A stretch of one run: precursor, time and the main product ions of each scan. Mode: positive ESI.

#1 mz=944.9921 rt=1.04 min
{"moz": [134.022,175.039,181.087,473.881,559.209,618.846,620.707,626.764,687.397,721.954,765.708,777.974,841.130,847.125,851.070,928.022,944.999], "ab": [80,46,69,43,100,44,49,41,60,90,46,54,91,34,59,77,99]}

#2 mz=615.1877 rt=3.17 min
{"moz": [124.026,187.083,226.018,292.971,301.070,301.112,302.076,319.079,323.061,324.055,335.174,335.218,337.103,337.152,337.185,338.106,339.106,378.133,381.015,438.070,460.075,477.975,481.031,501.536,516.010,580.860,601.186,613.133], "ab": [4,6,5,4,22,5,10,4,4,4,4,4,100,4,7,22,4,4,4,4,5,4,4,4,4,5,4,4]}

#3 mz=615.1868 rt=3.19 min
{"moz": [108.048,132.936,236.085,255.816,264.033,279.101,301.075,301.118,301.968,302.076,303.068,304.065,317.033,323.062,333.148,337.103,338.108,339.117,340.175,355.078,411.020,443.538,455.019,474.072,538.061,597.157,607.099,613.127], "ab": [12,6,4,5,4,4,21,9,4,5,4,4,4,5,5,100,16,4,4,4,6,5,4,4,6,6,4,6]}

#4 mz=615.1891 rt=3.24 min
{"moz": [167.110,220.095,260.126,266.900,293.179,293.213,301.076,302.075,323.054,336.235,337.104,338.102,338.129,338.166,339.112,340.157,371.234,372.081,374.997,378.311,396.916,424.992,447.869,464.984,486.980,510.108,538.919,547.896], "ab": [13,10,8,11,11,14,46,11,9,9,100,16,8,8,7,9,7,8,10,8,11,12,8,12,8,10,10,8]}

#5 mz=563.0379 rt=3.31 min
{"moz": [156.014,293.013,294.015,295.008,311.025], "ab": [5,100,18,6,12]}

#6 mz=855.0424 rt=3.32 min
{"moz": [124.083,184.779,237.152,271.032,273.020,293.013,294.011,295.014,296.012,310.988,311.244,314.995,315.998,316.993,330.975,333.007,476.889,583.021,597.010,599.016,600.993,607.009,608.993,619.000,620.999,636.998,808.980,819.933], "ab": [9,7,8,22,9,48,9,7,7,8,9,100,42,12,11,16,7,8,14,10,11,12,10,8,9,12,9,8]}

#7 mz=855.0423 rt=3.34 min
{"moz": [148.138,271.025,293.013,293.063,294.021,295.003,308.983,310.991,311.020,311.981,313.014,314.993,315.072,315.997,316.990,318.142,318.181,335.145,439.027,521.902,535.988,607.005,618.999,621.029,637.005,686.958,746.962,781.949], "ab": [9,8,65,11,15,13,8,11,9,9,17,100,10,13,12,9,9,10,8,8,10,11,8,11,10,9,9,8]}

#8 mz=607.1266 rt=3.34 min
{"moz": [156.006,203.197,271.030,272.987,273.033,287.741,293.018,301.108,314.991,316.005,316.994,320.152,337.103,337.164,337.234,338.103,339.114,339.252,345.003,345.908,348.048,363.048,370.904,434.209,441.217,464.002,513.025,603.025], "ab": [8,10,7,6,6,6,17,5,6,9,7,7,100,6,7,31,9,7,6,6,6,9,6,5,7,6,7,6]}

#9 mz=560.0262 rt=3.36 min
{"moz": [87.041,96.982,108.048,119.920,176.061,289.041,291.123,293.014,293.048,294.010,295.895,305.088,311.023,314.994,326.989,339.820,345.006,360.881,362.700,364.907,383.012,411.015,420.920,436.083,472.921,474.882,488.977,491.997], "ab": [14,15,16,10,10,12,13,100,15,23,12,13,12,13,10,12,12,15,15,10,12,11,11,12,14,14,12,11]}

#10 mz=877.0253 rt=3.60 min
{"moz": [287.020,307.002,308.004,308.999,325.011,327.012,328.986,611.009], "ab": [3,100,19,36,13,3,3,3]}

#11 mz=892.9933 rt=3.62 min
{"moz": [285.021,305.683,307.000,308.992,328.832,328.986,329.992,346.837,482.939,483.979,485.480,486.970,600.139,606.989,607.991,610.478,624.992,625.990,626.983,628.987,630.003,634.973,646.976,647.969,648.967,650.959,652.951,829.942], "ab": [35,11,100,41,16,46,17,11,11,15,15,12,11,12,14,11,23,34,47,27,16,22,26,12,28,11,16,12]}

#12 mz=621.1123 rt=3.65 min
{"moz": [104.070,227.122,244.171,285.013,287.047,307.006,307.158,309.000,310.936,318.958,329.954,335.229,336.154,337.105,338.106,339.109,353.024,358.977,377.022,380.968,413.983,447.133,450.890,500.923,535.859,539.995,558.039,561.053], "ab": [8,11,10,18,8,26,7,18,8,9,9,8,16,100,43,8,8,17,9,9,10,8,11,7,7,11,8,11]}

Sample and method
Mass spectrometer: maXis
Method: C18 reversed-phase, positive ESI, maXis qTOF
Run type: pooled QC
Data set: Cross Sectional CF Sputum Samples
